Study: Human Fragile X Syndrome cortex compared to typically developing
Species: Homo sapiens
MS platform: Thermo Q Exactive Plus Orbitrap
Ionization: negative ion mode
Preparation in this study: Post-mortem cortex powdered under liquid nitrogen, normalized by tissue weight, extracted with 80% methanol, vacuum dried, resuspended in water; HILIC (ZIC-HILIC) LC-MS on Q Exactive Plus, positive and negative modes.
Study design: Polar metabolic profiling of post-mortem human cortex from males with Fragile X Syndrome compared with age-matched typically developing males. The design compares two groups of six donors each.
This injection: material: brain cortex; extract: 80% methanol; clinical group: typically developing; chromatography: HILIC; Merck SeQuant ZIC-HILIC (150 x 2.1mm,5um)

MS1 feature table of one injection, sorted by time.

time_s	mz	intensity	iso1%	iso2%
656	302.065	3.6e4	-	-
656	198.991	3.2e4	-	-
656	155.107	2.9e4	-	-
658	192.919	3.4e4	-	-
658	219.051	3.2e4	-	-
659	88.987	2.3e5	-	-
659	288.950	1.1e5	-	-
659	189.040	3.2e4	-	-
659	397.038	3.8e4	-	-
659	355.089	3.1e4	-	-
661	111.008	3.7e5	-	-
661	118.941	1.5e5	-	-
661	105.018	5.7e4	-	-
661	210.972	4.5e4	-	-
661	269.039	4.4e4	-	-
661	185.056	3.7e4	-	-
662	103.002	1.4e5	-	-
662	294.049	2.9e4	-	-
662	463.986	3.2e4	-	-
663	107.035	1.1e5	-	-
663	121.051	4.0e4	-	-
663	464.000	3.9e4	-	-
663	116.079	3.1e4	-	-
663	148.051	3.1e4	-	-
665	116.982	4.2e4	-	-
666	121.028	2.8e5	-	-
666	293.045	2.3e5	-	-
666	204.999	2.1e5	9	-
666	87.007	1.5e5	-	-
666	443.021	6.7e4	27	-
666	200.986	6.0e4	-	-
666	94.992	5.9e4	-	-
666	345.025	3.3e4	-	-
668	98.955	2.7e5	-	-
669	294.994	2.0e5	9	-
669	338.989	1.2e5	-	-
669	348.903	1.1e5	22	14
669	136.939	1.1e5	-	-
669	270.926	9.3e4	-	-
669	191.012	3.2e4	-	-
